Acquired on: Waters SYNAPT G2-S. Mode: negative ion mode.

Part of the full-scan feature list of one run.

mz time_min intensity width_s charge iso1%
680.573 14.80 1.2e3 32 1 52
700.556 14.80 1.0e3 23 1 56
732.575 14.80 7.8e2 23 1 49
810.580 14.80 5.2e2 38 1 68
664.581 14.80 5.0e2 23 1 65
950.599 14.80 4.9e2 15 - -
275.090 14.80 4.0e2 23 - -
670.550 14.80 4.0e2 15 - -
249.034 14.80 3.8e2 29 - -
717.522 14.80 3.8e2 96 - -
731.472 14.85 9.8e3 32 1 50
759.584 14.85 5.5e2 18 - -
682.588 14.95 1.4e3 29 1 45
793.595 14.95 9.2e2 52 - -
239.065 14.95 6.1e2 38 - -
378.907 14.95 4.2e2 267 - -
696.563 14.95 3.9e2 38 - -
157.909 14.95 3.7e2 64 - -
694.587 15.03 2.9e3 38 1 51
724.594 15.03 1.8e3 32 1 48
726.608 15.03 1.7e3 37 - -
782.629 15.03 1.4e3 32 - -
772.602 15.03 7.7e2 35 1 68
423.310 15.03 5.8e2 26 - -
363.211 15.03 3.7e2 52 - -
756.615 15.08 2.8e3 29 1 54
777.546 15.08 1.3e3 29 1 57
746.588 15.08 1.2e3 29 - -
747.580 15.08 7.6e2 17 - -
295.183 15.08 4.1e2 90 - -
822.651 15.13 6.3e2 50 - -
718.567 15.13 5.9e2 17 - -
180.997 15.13 5.6e2 189 - -
371.233 15.13 4.0e2 154 - -
956.574 15.13 3.6e2 127 - -
764.522 15.18 1.4e3 99 1 56
779.580 15.18 7.1e2 44 - -
681.483 15.18 4.3e2 90 - -
267.148 15.18 4.1e2 29 - -
740.622 15.23 3.0e3 29 1 51
696.601 15.23 2.4e3 26 1 46
796.642 15.23 5.8e2 29 - -
760.566 15.23 5.0e2 84 - -
758.611 15.23 4.6e2 26 - -
146.994 15.23 3.7e2 110 - -
738.608 15.28 3.0e3 26 1 49
770.629 15.28 1.8e3 26 1 50
708.601 15.28 1.1e3 29 1 55
730.591 15.28 9.8e2 35 - -
760.601 15.28 8.6e2 20 - -
692.610 15.28 7.6e2 20 - -
727.611 15.28 7.5e2 58 - -
716.579 15.28 5.5e2 32 - -
794.597 15.33 6.0e2 43 - -
1122.840 15.33 4.0e2 14 - -
237.080 15.33 3.7e2 303 - -
585.329 15.33 3.6e2 58 - -
873.540 15.38 4.3e2 142 - -
800.629 15.38 3.8e2 26 - -
243.199 15.38 3.6e2 38 - -
791.550 15.38 3.6e2 37 - -
763.521 15.43 2.3e3 131 - -
710.616 15.43 1.5e3 23 1 43
780.649 15.43 9.0e2 23 - -
810.656 15.43 7.1e2 23 - -
744.605 15.43 6.0e2 14 - -
267.196 15.43 5.2e2 367 - -
700.586 15.43 4.6e2 23 - -
753.494 15.43 4.2e2 70 - -
867.522 15.43 4.1e2 90 - -
976.770 15.43 3.6e2 14 - -
754.635 15.51 1.7e3 29 - -
722.614 15.51 1.6e3 26 1 54
738.641 15.51 8.4e2 23 - -
784.642 15.56 2.1e3 26 1 58
242.946 15.56 1.0e3 248 - -
752.620 15.56 9.5e2 55 - -
808.610 15.56 8.0e2 26 1 37
774.617 15.56 7.7e2 23 1 73
954.573 15.56 7.3e2 151 - -
836.667 15.56 5.8e2 41 1 63
761.560 15.56 4.7e2 125 - -
797.534 15.56 4.0e2 133 - -
223.137 15.56 3.8e2 44 - -
578.833 15.56 3.7e2 76 - -
724.629 15.61 2.7e3 21 1 43
912.532 15.61 4.9e2 142 - -
796.536 15.61 4.2e2 125 - -
768.649 15.66 3.4e3 21 1 61
794.661 15.66 1.4e3 21 1 58
758.620 15.66 1.1e3 18 - -
223.032 15.66 1.1e3 133 - -
701.595 15.66 9.2e2 29 1 51
744.610 15.66 6.2e2 18 - -
988.703 15.66 4.6e2 44 - -
100.938 15.66 4.0e2 166 - -
760.618 15.66 3.6e2 15 - -
766.634 15.71 1.6e3 21 1 51
753.623 15.71 1.2e3 18 - -
798.656 15.71 1.2e3 18 - -
807.606 15.71 1.0e3 26 - -
736.629 15.71 9.3e2 23 - -
865.520 15.71 8.0e2 119 - -
727.605 15.71 7.2e2 18 - -
821.623 15.76 8.7e2 29 1 61
295.948 15.76 4.5e2 76 - -
850.679 15.76 4.4e2 43 - -
779.632 15.76 3.6e2 12 - -
798.651 15.81 1.1e3 23 1 70
728.608 15.81 7.6e2 23 - -
808.676 15.81 7.4e2 20 - -
795.534 15.81 5.7e2 122 1 71
611.503 15.81 5.4e2 17 - -
239.063 15.81 4.7e2 61 - -
913.533 15.81 4.0e2 93 - -
782.663 15.86 1.9e3 17 - -
812.670 15.86 1.9e3 17 1 40
738.644 15.86 1.5e3 17 1 60
715.608 15.86 7.4e2 17 - -
802.641 15.86 6.5e2 14 - -
836.639 15.86 5.7e2 29 - -
820.672 15.86 5.3e2 23 1 66
742.605 15.86 3.6e2 29 - -
805.561 15.91 5.0e3 110 1 59
750.642 15.91 1.5e3 20 - -
835.637 15.91 5.8e2 29 - -
327.184 15.91 4.2e2 26 - -
822.690 15.99 7.2e2 17 - -
310.144 15.99 3.9e2 125 - -
729.623 16.04 5.2e3 17 1 51
796.678 16.04 3.3e3 12 1 52
752.658 16.04 2.3e3 23 1 47
703.611 16.04 1.1e3 12 - -
786.649 16.04 7.8e2 20 - -
742.628 16.04 6.4e2 17 - -
759.562 16.04 6.0e2 151 - -
834.593 16.04 4.2e2 119 - -
849.651 16.04 4.1e2 32 - -
797.534 16.04 3.8e2 23 - -
755.636 16.09 2.2e3 20 1 52
781.650 16.09 7.9e2 23 - -
292.945 16.09 5.6e2 258 - -
413.221 16.09 3.9e2 107 - -
348.946 16.09 3.6e2 165 - -
128.045 16.14 7.6e2 332 - -
808.563 16.14 7.1e2 149 1 53
941.567 16.14 5.2e2 49 - -
327.250 16.14 4.4e2 227 - -
243.199 16.14 4.3e2 218 - -
766.670 16.19 1.2e3 18 - -
717.625 16.19 8.2e2 12 - -
835.551 16.19 8.2e2 142 - -
848.703 16.19 4.0e2 20 - -
243.182 16.19 3.6e2 78 - -
778.670 16.24 1.6e3 12 1 57
743.636 16.24 1.5e3 15 1 54
810.691 16.24 1.3e3 12 - -
295.225 16.24 7.3e2 282 - -
955.575 16.24 6.3e2 139 - -
988.708 16.24 6.0e2 44 - -
487.280 16.24 4.5e2 210 - -
255.125 16.24 4.0e2 35 - -
365.188 16.24 3.8e2 29 - -
1031.736 16.29 2.7e3 9 - -
154.982 16.29 1.9e3 226 - -
715.421 16.29 1.1e3 384 - -
866.523 16.29 5.4e2 148 - -
257.213 16.29 4.6e2 221 - -
285.242 16.29 4.4e2 267 - -
1063.555 16.29 3.8e2 43 - -
980.594 16.29 3.7e2 98 - -
780.684 16.34 2.4e3 14 - -
731.638 16.34 2.1e3 14 - -
836.552 16.34 6.1e2 119 1 61
295.183 16.34 5.8e2 73 - -
227.132 16.34 5.5e2 344 - -
964.769 16.34 5.3e2 43 - -
533.356 16.34 4.6e2 273 - -
377.149 16.34 4.4e2 219 - -
367.275 16.34 4.4e2 332 - -
757.651 16.40 2.9e3 17 1 57
236.911 16.40 1.8e3 200 - -
783.664 16.40 1.6e3 17 - -
291.158 16.40 7.9e2 229 - -
1055.779 16.40 7.2e2 17 1 67
833.591 16.40 6.4e2 136 - -
162.028 16.40 5.1e2 241 - -
158.984 16.47 9.2e3 258 - -
281.174 16.47 6.1e2 224 - -
337.231 16.47 5.7e2 215 - -
880.594 16.47 5.1e2 133 - -
978.787 16.47 4.9e2 14 - -
198.973 16.47 4.6e2 206 - -
421.211 16.47 4.2e2 184 - -
877.591 16.52 3.1e3 113 1 73
204.976 16.52 1.8e3 200 - -
152.987 16.52 7.4e2 209 - -
745.651 16.52 6.2e2 26 - -
771.661 16.52 5.5e2 20 - -
156.989 16.52 5.4e2 215 - -
